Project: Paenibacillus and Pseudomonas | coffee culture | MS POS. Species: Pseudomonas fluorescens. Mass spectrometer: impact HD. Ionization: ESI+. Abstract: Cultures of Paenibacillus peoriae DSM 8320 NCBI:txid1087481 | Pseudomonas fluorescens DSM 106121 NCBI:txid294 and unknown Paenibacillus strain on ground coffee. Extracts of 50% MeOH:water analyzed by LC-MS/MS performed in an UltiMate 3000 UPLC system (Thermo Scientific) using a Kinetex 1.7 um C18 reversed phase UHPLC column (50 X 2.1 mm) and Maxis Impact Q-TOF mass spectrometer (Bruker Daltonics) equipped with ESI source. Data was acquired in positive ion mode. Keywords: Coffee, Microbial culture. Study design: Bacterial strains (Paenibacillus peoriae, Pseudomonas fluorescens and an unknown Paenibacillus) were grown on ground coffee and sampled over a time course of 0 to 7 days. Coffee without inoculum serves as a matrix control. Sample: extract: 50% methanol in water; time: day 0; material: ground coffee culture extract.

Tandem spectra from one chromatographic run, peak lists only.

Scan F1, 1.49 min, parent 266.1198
96.000:6 116.993:5 135.007:17 144.994:14 163.007:100 164.011:10 207.039:95 208.044:10 221.104:5

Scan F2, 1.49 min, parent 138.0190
67.997:2 77.984:2 80.002:4 92.004:4 93.011:4 93.984:11 94.020:3 94.963:4 95.019:2 96.000:43 96.023:3 97.003:4 107.018:2 109.011:4 110.019:3 111.050:3 111.999:35 120.005:100 121.008:8 123.029:6 124.028:4 125.008:2 136.041:3 138.019:16

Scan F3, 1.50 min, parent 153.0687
65.982:8 80.002:9 80.985:9 90.902:12 92.005:8 94.007:9 106.023:16 107.018:40 108.026:34 109.011:14 109.034:49 110.018:30 110.039:7 111.014:6 118.013:8 120.027:7 121.037:16 122.045:13 123.053:23 125.032:7 133.038:15 134.023:15 135.056:100 136.039:9 136.059:11 137.047:17 151.090:9 153.072:10

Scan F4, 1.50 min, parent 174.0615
80.986:14 91.008:3 93.013:3 94.965:6 96.000:28 98.932:4 105.027:4 107.031:13 108.001:3 117.017:4 120.041:8 125.008:5 130.027:13 131.035:18 132.044:8 133.014:3 134.023:11 144.046:33 145.046:6 146.025:5 146.061:10 147.058:3 148.040:10 157.045:4 159.032:5 160.032:10 172.045:4 174.061:100

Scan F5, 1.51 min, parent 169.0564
79.005:8 91.009:3 93.012:4 94.020:10 106.022:4 107.017:15 108.026:26 108.992:6 111.014:6 119.022:4 120.028:3 121.037:100 122.044:48 123.007:4 123.040:6 124.036:4 125.003:5 125.022:3 126.002:4 126.019:4 140.034:3 149.036:12 150.044:5 151.049:4 152.036:5 154.031:5 155.031:5 167.052:10

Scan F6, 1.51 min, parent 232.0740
95.004:6 104.006:4 107.031:6 120.041:6 122.021:43 123.027:6 132.043:6 132.923:4 134.024:10 138.018:9 144.045:11 150.936:4 151.029:16 153.069:4 160.043:6 172.046:5 175.033:4 186.063:6 188.043:26 188.080:6 189.048:7 200.043:15 204.077:8 215.069:40 216.072:8 230.058:6 230.095:30 232.074:100

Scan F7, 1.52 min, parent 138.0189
67.997:2 77.984:2 85.957:2 92.003:5 93.011:4 93.984:17 94.020:4 94.965:4 96.000:44 97.004:6 109.010:2 111.998:39 113.002:3 120.005:100 121.008:9 123.028:4 124.024:5 138.019:17

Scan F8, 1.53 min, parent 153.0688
80.000:10 92.003:5 93.000:10 94.018:7 106.023:21 107.018:27 108.027:27 109.010:6 109.034:43 110.019:18 110.039:5 111.012:7 118.013:6 119.022:7 120.028:8 121.037:17 122.021:7 122.045:13 123.029:6 123.053:11 124.037:7 125.032:14 133.038:11 134.024:8 135.055:100 136.059:10 137.046:11 151.092:6

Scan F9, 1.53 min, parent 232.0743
95.004:7 107.031:2 122.021:14 131.011:3 134.024:10 138.019:8 144.046:9 150.933:2 151.029:15 152.036:3 158.064:2 160.043:2 172.045:3 175.032:3 186.063:5 188.043:23 188.080:5 189.049:5 190.058:3 200.045:7 204.076:6 215.069:19 216.041:2 216.074:3 217.046:2 230.058:2 230.095:11 232.074:100

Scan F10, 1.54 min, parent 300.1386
83.997:56 86.049:57 100.068:11 107.030:16 122.020:11 124.000:20 129.028:50 134.022:14 136.039:12 137.023:16 140.034:10 150.056:9 151.042:9 154.089:11 162.059:9 163.007:25 164.038:11 176.041:9 192.075:10 197.101:100 198.104:12 216.072:11 242.055:12 243.105:10 256.078:10 256.100:13 298.095:16 298.124:16

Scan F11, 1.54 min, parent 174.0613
80.985:9 92.006:3 94.963:3 96.000:34 98.931:4 104.009:3 106.023:4 107.031:16 108.003:5 115.014:3 116.946:5 118.027:4 120.042:23 125.008:6 130.027:13 131.035:20 132.042:9 133.016:5 134.022:24 144.045:33 145.048:8 146.025:5 146.061:14 148.041:10 159.034:9 160.030:14 172.045:6 174.061:100

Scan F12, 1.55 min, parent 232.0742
95.005:6 122.021:7 131.012:2 134.023:9 138.018:10 144.046:6 145.052:2 151.029:15 152.034:2 160.043:2 172.045:3 173.050:2 175.032:2 186.063:5 187.069:2 188.043:24 188.079:4 189.047:5 190.055:2 200.044:4 202.058:2 204.075:6 215.070:12 216.041:4 216.074:2 217.047:2 230.095:8 232.074:100

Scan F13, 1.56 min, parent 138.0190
67.999:3 75.969:3 77.984:2 80.003:2 92.004:8 93.011:2 93.984:17 94.020:6 94.965:4 95.017:4 96.000:50 97.003:4 103.971:3 105.003:2 107.029:2 110.017:3 111.998:36 116.946:2 120.005:100 121.010:7 123.029:10 124.025:3 125.009:3 136.039:5 138.019:20

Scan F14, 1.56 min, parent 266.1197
96.000:13 116.993:4 123.999:2 135.008:15 144.993:11 163.007:100 164.010:9 207.039:92 208.043:8 221.105:10 264.102:3 264.139:3

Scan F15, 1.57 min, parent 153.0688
79.006:9 80.001:14 80.986:11 82.017:7 90.904:8 92.004:8 93.009:8 94.967:10 106.022:25 107.019:43 108.026:47 109.034:66 110.019:25 110.039:11 111.014:11 120.030:9 121.037:16 122.020:16 122.045:19 123.028:13 123.051:15 125.032:46 134.022:30 135.055:100 136.041:14 136.058:9 137.048:21 151.092:15

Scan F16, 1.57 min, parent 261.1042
70.014:9 91.009:7 98.017:6 98.932:28 107.007:100 108.006:8 113.030:10 116.946:20 119.010:8 120.041:6 134.959:11 136.040:71 137.041:6 147.011:10 148.041:6 153.029:8 154.041:42 155.048:38 164.038:9 174.060:7 175.067:6 181.070:7 188.079:14 197.101:15 202.060:10 216.080:12 259.124:50 261.106:23

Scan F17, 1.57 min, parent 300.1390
70.013:6 83.997:52 86.049:72 108.009:5 120.040:6 124.000:10 129.028:56 134.023:10 154.089:8 160.042:6 164.038:8 169.102:7 178.058:6 186.062:9 197.102:100 198.103:9 221.078:11 224.066:7 228.043:6 229.076:5 232.077:6 242.057:7 244.075:10 253.113:6 256.118:6 270.053:6 298.099:7 298.130:11

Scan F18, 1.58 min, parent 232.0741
95.004:7 122.021:4 131.012:4 134.023:13 138.019:9 144.045:6 149.050:2 151.029:16 152.034:2 158.063:2 160.043:2 172.045:3 174.025:2 175.033:4 186.063:5 187.069:2 188.042:24 188.078:4 189.048:6 190.057:2 200.044:4 204.076:5 215.070:11 216.040:4 216.075:2 217.049:2 230.095:8 232.074:100

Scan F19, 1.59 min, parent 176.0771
79.005:2 80.985:2 92.004:5 96.001:6 98.931:3 106.023:10 107.031:18 108.036:2 118.025:3 120.041:82 121.045:9 125.009:2 130.028:3 131.035:5 132.043:25 133.016:3 133.051:7 134.023:87 135.027:7 144.046:8 146.061:4 148.040:3 148.077:6 160.034:3 163.012:2 173.053:2 174.061:21 176.077:100

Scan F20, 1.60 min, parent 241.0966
70.014:38 83.997:100 86.049:34 98.931:18 108.003:25 116.945:10 121.040:12 123.005:20 129.028:14 130.049:76 131.049:9 133.038:18 135.055:28 137.028:10 139.005:9 145.041:13 148.040:14 150.057:11 152.073:11 163.007:23 163.054:25 164.041:9 166.054:10 177.024:10 180.074:9 181.068:32 195.085:15 197.103:20

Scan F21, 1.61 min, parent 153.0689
72.887:5 80.001:22 80.987:5 82.017:8 90.902:6 94.017:7 95.015:5 96.000:5 106.022:12 107.019:30 108.027:29 109.034:60 110.019:22 110.039:5 119.021:5 120.027:10 121.036:26 122.044:14 123.052:9 125.032:36 126.012:7 133.038:11 134.024:38 135.029:5 135.055:100 136.039:5 136.058:9 137.047:10

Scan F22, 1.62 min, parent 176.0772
94.964:2 96.000:5 98.931:3 106.022:9 107.031:17 108.039:2 120.041:85 121.045:6 130.027:2 131.034:2 132.044:19 133.050:7 134.023:86 135.027:8 144.045:4 146.061:3 148.041:4 148.078:6 174.062:10 176.077:100

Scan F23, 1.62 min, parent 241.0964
70.014:37 83.997:100 86.049:26 94.020:7 98.054:7 98.931:15 108.002:21 121.036:20 122.058:7 123.005:19 125.032:10 130.049:76 131.052:10 133.038:13 135.008:7 135.055:21 150.057:8 151.050:7 163.007:22 163.055:26 164.038:14 178.057:8 181.068:54 185.966:7 194.056:10 195.088:11 197.100:16 209.066:10

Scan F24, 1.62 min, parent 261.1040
70.014:8 98.932:31 107.007:90 108.006:8 110.054:16 113.029:19 116.946:10 119.009:7 120.042:7 122.056:13 134.960:8 136.039:57 137.042:6 147.011:7 148.042:8 154.041:28 155.048:23 164.041:5 176.041:5 188.076:16 197.101:19 202.059:6 216.073:10 218.091:5 233.107:8 259.094:6 259.124:100 261.106:17

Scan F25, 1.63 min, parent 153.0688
80.001:20 82.017:5 91.008:4 94.021:5 95.004:7 96.023:5 106.024:11 107.019:39 108.003:6 108.026:22 109.010:8 109.034:55 110.018:41 120.030:9 121.037:21 122.045:19 123.052:8 124.037:8 125.032:22 126.018:9 133.040:9 134.023:76 135.027:8 135.055:100 136.041:5 136.056:8 137.047:11 153.073:8

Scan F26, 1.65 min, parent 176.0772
92.004:2 96.000:4 104.007:2 106.023:10 107.031:16 108.037:2 118.026:2 120.041:87 121.045:8 132.044:20 133.050:7 134.023:93 135.027:9 144.047:3 146.061:3 148.040:3 148.078:6 161.051:2 174.062:7 176.077:100

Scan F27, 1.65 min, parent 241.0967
70.014:45 83.997:100 86.049:18 98.931:16 108.003:11 108.025:5 109.035:6 116.946:9 121.037:15 123.005:14 125.031:11 130.048:90 133.038:12 134.021:6 135.008:8 135.055:23 136.039:5 137.030:11 145.041:8 151.052:5 163.007:27 163.055:28 164.041:9 166.053:6 181.068:52 182.070:8 209.067:17 223.089:5

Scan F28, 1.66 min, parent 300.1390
83.997:50 86.049:93 107.029:10 108.005:9 123.004:12 124.001:12 129.029:59 134.024:17 136.039:11 152.034:11 152.073:12 163.009:21 164.039:19 186.065:11 187.067:11 197.101:100 198.105:15 212.044:10 224.068:11 228.076:10 232.078:9 239.073:10 244.077:11 245.083:12 256.078:8 256.113:8 282.093:9 298.127:10

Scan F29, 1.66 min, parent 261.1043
70.014:7 98.932:37 107.007:35 108.003:8 108.037:7 110.055:13 116.947:18 122.058:20 132.043:7 134.961:9 136.040:32 141.066:8 148.043:8 148.080:11 154.041:20 160.044:9 163.007:12 164.040:7 188.068:12 190.059:8 197.103:12 200.045:8 200.992:12 202.059:12 216.077:17 259.096:9 259.125:100 261.105:20

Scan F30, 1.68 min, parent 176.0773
96.000:4 106.023:11 107.030:19 108.036:3 120.041:93 121.044:9 131.036:2 132.044:21 133.050:8 134.023:91 135.027:11 144.046:3 146.062:2 148.042:2 148.078:7 174.061:7 176.077:100

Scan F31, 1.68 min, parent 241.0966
70.014:46 83.997:100 86.049:7 98.932:11 108.003:17 116.945:7 121.036:25 122.021:8 123.005:15 125.032:24 130.049:86 131.052:8 133.039:13 135.056:33 137.035:14 138.054:7 145.042:9 151.050:9 163.007:23 163.055:53 164.039:9 166.054:9 180.070:7 181.067:97 182.072:12 195.083:7 209.067:18 223.085:7

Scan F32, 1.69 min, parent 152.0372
80.001:7 92.004:4 106.022:4 107.029:5 108.003:4 108.026:4 109.010:3 109.034:4 110.019:35 111.998:2 122.021:2 125.032:2 126.016:15 133.039:2 134.023:100 135.027:10 135.055:9 137.049:2 150.022:4 150.058:4 150.095:5 152.038:19

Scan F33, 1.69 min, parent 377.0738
83.999:7 86.051:9 110.029:9 120.039:14 123.005:37 124.009:10 135.008:31 138.029:10 139.001:8 144.994:8 152.038:13 163.007:100 164.011:20 165.023:26 166.027:12 176.043:10 179.039:8 184.989:9 195.061:64 197.016:14 197.102:42 215.029:20 249.080:8 257.015:9 359.059:17 375.146:14 375.182:13 377.075:83

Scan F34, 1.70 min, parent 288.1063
80.985:3 122.021:3 148.041:3 150.057:3 163.009:5 198.028:10 199.034:6 202.061:4 212.046:12 213.049:4 226.063:3 228.080:4 230.060:10 240.045:14 242.095:3 244.072:3 244.112:4 254.063:3 258.056:100 259.060:17 260.064:3 270.099:3 272.077:4 273.081:85 274.085:16 286.091:7 286.126:6 288.107:70

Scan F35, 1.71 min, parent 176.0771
92.005:2 96.000:4 106.022:9 107.031:18 108.036:2 120.042:78 121.045:7 132.043:19 133.050:6 134.023:84 135.026:9 144.046:2 148.041:2 148.078:6 174.062:7 176.077:100

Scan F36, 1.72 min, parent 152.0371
80.001:6 106.023:3 107.029:3 108.003:4 108.035:2 109.035:2 110.019:34 111.022:4 122.021:2 126.017:14 134.023:100 135.027:8 135.055:3 152.037:20

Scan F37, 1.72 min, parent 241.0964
70.014:18 83.997:46 98.931:9 107.017:8 108.002:20 108.027:14 109.034:21 121.036:44 122.021:14 122.043:11 123.005:20 125.031:25 130.049:27 133.039:24 135.009:14 135.054:70 136.058:8 137.033:14 145.042:22 148.043:10 163.007:37 163.054:100 164.010:13 164.058:14 181.068:98 182.071:9 194.053:8 209.066:10

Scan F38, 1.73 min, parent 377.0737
86.049:10 110.030:8 111.002:7 116.993:10 120.042:7 123.004:22 135.007:24 138.027:10 144.993:16 163.007:99 164.011:23 165.021:25 179.001:6 179.041:6 181.069:9 184.994:14 195.061:38 197.017:9 197.102:19 215.028:21 221.077:7 257.010:9 273.008:13 359.061:9 360.128:7 375.154:7 375.182:9 377.074:100

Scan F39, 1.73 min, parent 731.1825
163.007:34 164.011:5 165.020:2 374.067:3 377.074:100 378.078:17 379.086:6 429.064:2 585.112:3

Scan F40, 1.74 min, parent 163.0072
62.970:5 79.006:6 88.992:100 89.997:9 91.008:3 95.006:3 104.999:4 106.022:4 107.006:5 116.993:32 118.025:5 119.021:5 120.005:5 122.021:5 131.023:3 133.045:4 134.024:6 135.008:33 136.011:3 136.038:4 144.993:5 145.040:6 146.027:4 146.050:9 147.055:3 148.041:8 161.074:5 163.007:6

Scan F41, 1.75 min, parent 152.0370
79.005:3 80.001:7 92.004:3 93.985:3 106.023:4 107.017:3 108.002:6 108.037:3 109.010:2 109.033:4 110.019:39 111.022:2 111.999:5 119.020:4 126.017:17 134.023:100 135.027:10 135.056:5 137.046:2 152.037:22

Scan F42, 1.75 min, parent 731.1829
163.007:33 164.011:5 215.028:2 359.060:2 374.066:3 377.074:100 378.077:18 379.085:6 429.064:3 585.112:3

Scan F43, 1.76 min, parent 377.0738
86.050:9 110.031:7 116.993:8 120.042:7 123.005:19 129.026:8 135.007:22 144.993:23 163.007:100 164.010:20 165.024:12 166.023:8 184.989:6 188.979:7 195.059:35 196.067:7 197.016:9 197.102:14 215.030:20 257.016:6 273.009:11 274.013:6 300.107:6 358.137:6 359.064:12 375.158:7 375.188:9 377.074:77

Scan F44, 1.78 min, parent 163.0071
62.969:4 79.007:3 88.992:100 89.995:8 95.004:4 105.008:3 106.022:5 107.007:7 110.019:3 116.994:27 117.997:3 118.026:4 119.022:3 122.022:4 131.032:3 133.039:3 134.022:6 135.007:32 136.009:3 144.994:6 145.041:5 146.047:6 147.057:4 148.041:7 149.049:3 161.046:3 161.077:3 163.008:5

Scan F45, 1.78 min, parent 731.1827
163.007:33 164.011:5 215.029:2 359.063:2 374.066:4 377.074:100 378.077:17 379.086:6 411.051:2 429.063:2 585.111:3

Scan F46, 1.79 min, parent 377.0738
107.007:8 110.031:8 120.039:9 123.004:10 135.007:18 137.021:11 144.993:15 150.058:8 160.983:8 162.022:8 163.007:100 164.012:27 165.022:25 166.027:8 184.994:10 195.061:41 196.068:7 197.016:14 197.103:20 215.029:28 221.106:7 254.997:8 267.023:7 273.012:15 359.066:11 375.149:10 375.178:9 377.073:88

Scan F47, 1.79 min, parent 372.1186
116.993:3 123.005:2 135.007:9 144.993:10 163.007:100 164.011:10 165.021:4 190.058:2 192.060:2 197.102:2 273.010:3

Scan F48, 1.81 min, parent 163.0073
62.970:4 79.005:3 88.993:100 89.997:9 91.008:4 106.023:3 107.007:7 110.019:4 116.993:27 117.997:3 118.025:4 122.021:3 131.031:3 132.035:3 134.023:2 135.007:28 136.011:3 136.038:2 144.993:3 145.042:5 146.025:2 146.048:9 147.034:3 147.057:3 148.042:7 161.047:6 161.074:6 163.007:5

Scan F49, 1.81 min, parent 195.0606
70.014:8 72.030:3 83.013:6 98.015:2 100.032:2 108.998:3 110.030:21 123.004:11 124.073:7 136.040:2 138.030:100 139.033:8 141.104:2 148.042:3 153.032:2 154.040:19 169.102:4 195.061:31

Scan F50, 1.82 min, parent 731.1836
163.007:35 164.011:5 215.028:2 374.065:5 377.074:100 378.078:18 379.084:4 429.062:3 585.110:3

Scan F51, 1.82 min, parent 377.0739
111.001:7 116.995:11 123.006:12 135.008:27 136.006:8 137.021:10 138.030:8 142.049:8 142.967:9 144.993:13 154.017:10 163.007:100 164.012:25 165.022:12 177.026:7 184.992:20 195.060:42 197.015:16 197.101:26 215.028:35 221.080:6 230.990:8 273.008:17 359.064:17 360.131:7 375.153:13 375.184:10 377.074:99
